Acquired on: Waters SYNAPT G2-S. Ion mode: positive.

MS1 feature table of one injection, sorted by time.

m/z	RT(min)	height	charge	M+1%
413.270	3.64	3.7e2	-	-
136.915	3.64	2.1e2	-	-
140.062	3.64	2.0e2	-	-
184.880	3.64	1.4e2	-	-
181.118	3.64	6.2e1	-	-
186.896	3.65	6.6e1	-	-
100.924	3.65	3.0e2	-	-
140.960	3.65	2.8e2	-	-
170.090	3.65	1.4e2	-	-
152.974	3.65	1.4e2	-	-
282.221	3.65	6.8e1	-	-
161.005	3.66	3.5e2	-	-
141.977	3.66	2.4e2	-	-
172.970	3.66	2.2e2	-	-
219.054	3.66	1.2e2	-	-
98.977	3.66	1.1e2	-	-
120.004	3.66	1.9e2	-	-
94.958	3.66	1.5e2	-	-
124.949	3.66	1.1e2	-	-
138.957	3.66	1.1e2	-	-
312.326	3.67	1.8e2	-	-
130.001	3.67	1.6e2	-	-
166.950	3.67	1.3e2	-	-
187.120	3.67	1.0e2	-	-
172.088	3.67	7.9e1	-	-
149.017	3.68	2.6e2	-	-
156.955	3.68	1.1e2	-	-
199.174	3.68	1.1e2	-	-
250.115	3.68	8.7e1	-	-
126.980	3.69	2.1e2	-	-
177.121	3.69	1.6e2	-	-
219.932	3.69	1.5e2	-	-
429.246	3.69	1.5e2	-	-
192.140	3.69	1.1e2	-	-
138.983	3.69	8.5e1	-	-
139.982	3.69	3.8e2	-	-
92.992	3.69	1.2e2	-	-
86.945	3.69	1.0e2	-	-
268.909	3.70	1.8e2	-	-
172.127	3.70	1.5e2	-	-
383.264	3.70	1.2e2	-	-
179.985	3.70	1.0e2	-	-
110.002	3.71	1.7e2	-	-
137.957	3.72	3.6e2	-	-
154.976	3.72	2.5e2	-	-
115.000	3.72	9.9e1	-	-
86.011	3.72	7.2e1	-	-
116.924	3.72	7.2e1	-	-
195.907	3.72	2.8e2	-	-
161.091	3.72	2.0e2	-	-
105.026	3.72	1.9e2	-	-
174.142	3.72	1.9e2	-	-
142.960	3.72	1.5e2	-	-
141.928	3.72	1.2e2	-	-
78.977	3.72	1.2e2	-	-
116.969	3.73	2.9e2	-	-
413.269	3.73	2.0e2	-	-
114.978	3.73	1.3e2	-	-
272.877	3.73	1.2e2	-	-
88.974	3.73	8.3e1	-	-
151.917	3.74	1.6e2	-	-
122.053	3.74	1.6e2	-	-
161.006	3.74	3.4e2	-	-
140.063	3.74	9.5e1	-	-
214.913	3.75	3.7e2	-	-
136.923	3.75	2.2e2	-	-
140.962	3.75	1.7e2	-	-
194.936	3.75	6.8e1	-	-
127.972	3.76	3.7e2	-	-
184.987	3.76	2.3e2	-	-
114.958	3.76	9.4e1	-	-
173.072	3.77	3.0e2	-	-
178.904	3.77	1.6e2	-	-
391.264	3.77	1.1e2	-	-
191.914	3.77	9.2e1	-	-
142.957	3.77	2.1e2	-	-
166.951	3.77	1.8e2	-	-
199.176	3.77	1.5e2	-	-
86.946	3.77	8.4e1	-	-
135.074	3.81	1.9e2	-	-
192.138	3.81	1.7e2	-	-
120.004	3.81	1.3e2	-	-
177.943	3.81	1.1e2	-	-
181.102	3.81	8.8e1	-	-
109.962	3.81	6.4e1	-	-
104.001	3.82	3.0e2	-	-
98.962	3.82	1.6e2	-	-
172.127	3.82	1.5e2	-	-
183.107	3.83	3.3e2	-	-
134.935	3.83	3.0e2	-	-
95.967	3.83	2.8e2	-	-
172.970	3.83	9.1e1	-	-
163.032	3.84	9.2e1	-	-
223.902	3.85	1.3e2	-	-
229.138	3.85	9.3e1	-	-
111.961	3.86	1.8e2	-	-
181.104	3.86	1.8e2	-	-
140.958	3.86	1.5e2	-	-
219.052	3.86	1.5e2	-	-
182.957	3.87	3.0e2	-	-
136.924	3.87	2.7e2	-	-
199.144	3.87	1.3e2	-	-
168.948	3.87	1.2e2	-	-
312.324	3.87	2.7e2	-	-
177.122	3.87	1.3e2	-	-
241.880	3.88	2.1e2	-	-
126.981	3.88	1.5e2	-	-
90.969	3.88	9.5e1	-	-
93.967	3.89	9.7e1	-	-
139.965	3.89	8.2e1	-	-
192.935	3.90	2.3e2	-	-
301.075	3.90	3.5e2	-	-
156.958	3.90	1.8e2	-	-
214.136	3.90	1.6e2	-	-
413.269	3.90	1.2e2	-	-
135.037	3.90	8.4e1	-	-
112.964	3.91	1.3e2	-	-
142.953	3.91	9.2e1	-	-
171.143	3.92	3.6e2	-	-
197.125	3.92	2.3e2	-	-
141.928	3.92	1.6e2	-	-
130.003	3.92	1.1e2	-	-
131.943	3.92	9.7e1	-	-
192.143	3.93	1.3e2	-	-
190.929	3.93	1.1e2	-	-
170.090	3.94	1.6e2	-	-
163.033	3.94	1.1e2	-	-
116.968	3.95	2.6e2	-	-
152.973	3.95	1.9e2	-	-
219.050	3.95	1.4e2	-	-
207.135	3.95	6.5e1	-	-
171.146	3.96	2.2e2	-	-
99.961	3.96	1.6e2	-	-
139.956	3.96	1.5e2	-	-
258.884	3.96	1.1e2	-	-
86.946	3.96	1.1e2	-	-
164.121	3.96	9.2e1	-	-
325.868	3.96	6.3e1	-	-
138.965	3.97	1.6e2	-	-
187.122	3.97	8.3e1	-	-
100.925	3.98	2.7e2	-	-
268.909	3.98	2.7e2	-	-
217.100	3.98	1.5e2	-	-
312.328	3.98	1.4e2	-	-
209.976	3.98	1.6e2	-	-
207.981	3.98	1.5e2	-	-
219.053	3.98	1.4e2	-	-
176.979	3.98	1.4e2	-	-
138.983	3.98	1.3e2	-	-
78.976	3.98	1.2e2	-	-
212.973	3.98	8.7e1	-	-
135.983	3.98	7.6e1	-	-
413.274	3.99	2.4e2	-	-
90.969	3.99	8.1e1	-	-
293.108	4.02	1.5e2	-	-
192.934	4.02	1.2e2	-	-
183.110	4.02	2.3e2	-	-
98.976	4.02	7.8e1	-	-
140.959	4.03	2.2e2	-	-
120.003	4.03	2.1e2	-	-
91.047	4.03	8.6e1	-	-
124.079	4.03	8.1e1	-	-
170.112	4.03	7.7e1	-	-
142.960	4.04	2.0e2	-	-
193.913	4.04	9.0e1	-	-
125.980	4.04	3.0e2	-	-
140.963	4.04	2.2e2	-	-
219.931	4.04	1.0e2	-	-
174.143	4.05	2.1e2	-	-
407.240	4.05	1.0e2	-	-
109.962	4.06	1.5e2	-	-
140.954	4.06	1.4e2	-	-
179.102	4.06	1.4e2	-	-
114.999	4.06	9.5e1	-	-
193.926	4.07	2.5e2	-	-
114.960	4.07	2.4e2	-	-
141.929	4.07	1.2e2	-	-
284.236	4.07	1.1e2	-	-
161.089	4.07	1.7e2	-	-
143.951	4.07	1.6e2	-	-
246.860	4.08	2.0e2	-	-
199.176	4.08	2.0e2	-	-
296.903	4.08	9.6e1	-	-
135.037	4.08	7.8e1	-	-
131.923	4.09	2.9e2	-	-
170.089	4.09	1.7e2	-	-
207.979	4.09	1.0e2	-	-
280.866	4.09	8.3e1	-	-
139.956	4.09	2.6e2	-	-
187.121	4.09	1.7e2	-	-
156.071	4.09	8.1e1	-	-
156.036	4.10	4.2e2	-	-
209.924	4.10	3.0e2	-	-
172.971	4.10	1.4e2	-	-
192.140	4.10	1.3e2	-	-
111.084	4.10	9.9e1	-	-
429.247	4.11	1.8e2	-	-
168.949	4.11	1.1e2	-	-
173.925	4.11	9.3e1	-	-
177.945	4.11	8.1e1	-	-
92.959	4.12	1.2e2	-	-
166.952	4.12	1.1e2	-	-
272.876	4.12	1.4e2	-	-
279.863	4.12	1.2e2	-	-
78.977	4.12	8.0e1	-	-
177.123	4.12	6.3e1	-	-
184.987	4.13	2.4e2	-	-
214.911	4.13	1.9e2	-	-
103.948	4.13	9.3e1	-	-
223.903	4.14	2.1e2	-	-
219.931	4.14	1.1e2	-	-
143.953	4.14	7.0e1	-	-
197.126	4.15	2.2e2	-	-
172.128	4.15	1.8e2	-	-
135.073	4.15	1.6e2	-	-
122.053	4.15	1.4e2	-	-
88.945	4.15	1.3e2	-	-
214.140	4.15	1.2e2	-	-
199.144	4.15	1.2e2	-	-
192.143	4.15	2.5e2	-	-
105.026	4.15	1.8e2	-	-
284.293	4.15	1.5e2	-	-
130.001	4.15	1.4e2	-	-
151.916	4.16	1.2e2	-	-
154.973	4.16	7.9e1	-	-
170.972	4.16	4.0e2	-	-
190.928	4.16	2.1e2	-	-
126.980	4.16	1.3e2	-	-
120.004	4.16	1.2e2	-	-
301.075	4.16	3.2e2	-	-
230.887	4.16	2.8e2	-	-
134.936	4.16	2.6e2	-	-
112.949	4.16	1.5e2	-	-
156.956	4.16	9.6e1	-	-
96.964	4.16	8.6e1	-	-
111.961	4.17	3.5e2	-	-
195.907	4.17	2.8e2	-	-
126.965	4.17	2.0e2	-	-
142.960	4.17	1.9e2	-	-
244.915	4.17	1.9e2	-	-
86.011	4.17	1.1e2	-	-
202.890	4.17	9.1e1	-	-
182.021	4.20	6.8e1	-	-
174.143	4.23	1.6e2	-	-
312.329	4.23	1.1e2	-	-
112.964	4.23	7.8e1	-	-
200.141	4.24	3.6e2	-	-
114.959	4.24	2.1e2	-	-
192.936	4.24	1.8e2	-	-
219.050	4.24	1.3e2	-	-
172.128	4.24	1.1e2	-	-
183.107	4.24	2.6e2	-	-
161.090	4.24	1.2e2	-	-
138.981	4.24	1.0e2	-	-
293.110	4.24	9.4e1	-	-
307.858	4.24	7.6e1	-	-
191.936	4.25	3.7e2	-	-
190.927	4.25	1.9e2	-	-
204.113	4.25	1.3e2	-	-
197.122	4.26	2.9e2	-	-
109.962	4.26	1.8e2	-	-
182.127	4.26	8.2e1	-	-
157.078	4.26	7.2e1	-	-
118.080	4.26	2.2e2	-	-
136.915	4.26	1.5e2	-	-
140.959	4.26	1.5e2	-	-
138.965	4.26	1.2e2	-	-
210.108	4.26	6.3e1	-	-
281.099	4.27	1.8e2	-	-
92.959	4.27	1.7e2	-	-
140.996	4.27	1.6e2	-	-
89.933	4.27	1.1e2	-	-
90.969	4.27	9.6e1	-	-
214.914	4.28	3.4e2	-	-
413.274	4.28	1.9e2	1	43
93.005	4.28	9.3e1	-	-
166.953	4.29	2.0e2	-	-
114.957	4.29	2.0e2	-	-
158.967	4.29	9.0e1	-	-
189.038	4.29	7.1e1	-	-
183.108	4.29	1.8e2	-	-
154.976	4.29	1.6e2	-	-
122.089	4.29	1.4e2	-	-
152.975	4.29	1.0e2	-	-
268.910	4.31	2.8e2	-	-
130.001	4.31	1.7e2	-	-
127.969	4.31	1.4e2	-	-
172.127	4.31	1.3e2	-	-
163.033	4.31	1.2e2	-	-
312.325	4.31	1.0e2	-	-
120.002	4.31	9.8e1	-	-
317.049	4.31	8.1e1	-	-
168.007	4.31	5.3e1	-	-
136.923	4.32	2.4e2	-	-
209.924	4.32	1.6e2	-	-
177.945	4.32	1.4e2	-	-
141.929	4.32	1.3e2	-	-
172.968	4.32	8.7e1	-	-
88.974	4.32	8.1e1	-	-
94.958	4.32	2.8e2	-	-
98.963	4.32	2.0e2	-	-
125.053	4.32	8.0e1	-	-
127.973	4.33	2.5e2	-	-
280.872	4.33	1.5e2	-	-
293.107	4.33	1.2e2	-	-
112.949	4.33	1.2e2	-	-
140.985	4.33	8.0e1	-	-
200.138	4.34	2.6e2	-	-
190.930	4.34	1.8e2	-	-
197.125	4.34	1.7e2	-	-
183.106	4.34	1.7e2	-	-
170.091	4.34	1.5e2	-	-
246.860	4.35	2.3e2	-	-
112.960	4.35	1.9e2	-	-
209.977	4.35	1.3e2	-	-
133.921	4.35	1.0e2	-	-
184.990	4.35	9.1e1	-	-
161.007	4.36	4.0e2	-	-
114.960	4.36	2.4e2	-	-
179.912	4.36	9.7e1	-	-
281.101	4.36	2.0e2	-	-
140.960	4.36	1.9e2	-	-
174.143	4.36	1.8e2	-	-
177.942	4.36	1.6e2	-	-
207.981	4.37	8.6e1	-	-
309.936	4.37	8.0e1	-	-
214.914	4.37	3.8e2	-	-
126.964	4.37	3.0e2	-	-
86.011	4.37	1.3e2	-	-
206.913	4.37	5.6e1	-	-
230.887	4.38	3.1e2	-	-
193.923	4.38	2.1e2	-	-
246.860	4.38	2.1e2	-	-
192.943	4.38	1.7e2	-	-
429.247	4.38	1.7e2	-	-
192.140	4.38	1.3e2	-	-
179.984	4.38	1.2e2	-	-
140.995	4.38	1.0e2	-	-
131.945	4.38	9.5e1	-	-
120.004	4.39	1.6e2	-	-
182.024	4.39	9.3e1	-	-
104.001	4.40	3.6e2	-	-
118.080	4.40	1.6e2	-	-
199.143	4.40	1.4e2	-	-
172.970	4.40	1.2e2	-	-
103.948	4.40	1.2e2	-	-
140.086	4.40	9.6e1	-	-
100.950	4.40	3.2e2	-	-
102.006	4.40	2.3e2	-	-
187.120	4.41	2.0e2	-	-
140.988	4.41	6.5e1	-	-
192.155	4.44	4.3e2	-	-
171.143	4.44	2.7e2	-	-
116.969	4.44	2.3e2	-	-
183.109	4.44	2.1e2	-	-
199.175	4.44	1.7e2	-	-
174.143	4.44	1.6e2	-	-
247.889	4.44	1.1e2	-	-
111.084	4.44	1.0e2	-	-
193.926	4.45	1.6e2	-	-
190.932	4.45	1.5e2	-	-
92.959	4.46	1.2e2	-	-
70.934	4.46	1.0e2	-	-
214.913	4.46	3.9e2	-	-
142.960	4.46	2.2e2	-	-
312.325	4.46	1.7e2	-	-
229.139	4.46	1.6e2	-	-
161.091	4.46	1.4e2	-	-
284.294	4.46	1.4e2	-	-
142.952	4.46	8.6e1	-	-
177.122	4.47	2.0e2	-	-
97.953	4.47	1.2e2	-	-
208.940	4.47	1.1e2	-	-
240.881	4.47	8.3e1	-	-
130.960	4.47	1.2e2	-	-
209.922	4.48	2.3e2	-	-
140.062	4.48	1.7e2	-	-
124.949	4.48	1.4e2	-	-
122.053	4.48	9.8e1	-	-
114.964	4.49	1.3e2	-	-
236.933	4.49	9.0e1	-	-
91.047	4.50	1.3e2	-	-
140.999	4.50	1.1e2	-	-
96.964	4.50	1.0e2	-	-
204.115	4.50	1.0e2	-	-
176.979	4.51	1.7e2	-	-
138.957	4.51	1.5e2	-	-
184.988	4.52	2.7e2	-	-
199.145	4.52	2.1e2	-	-
99.962	4.52	1.7e2	-	-
78.978	4.52	1.6e2	-	-
195.118	4.53	1.8e2	-	-
130.056	4.53	1.2e2	-	-
125.980	4.54	2.7e2	-	-
284.236	4.54	2.1e2	-	-
94.958	4.54	1.8e2	-	-
204.110	4.54	1.4e2	-	-
182.129	4.54	9.1e1	-	-
140.956	4.54	1.2e2	-	-
143.951	4.54	1.2e2	-	-
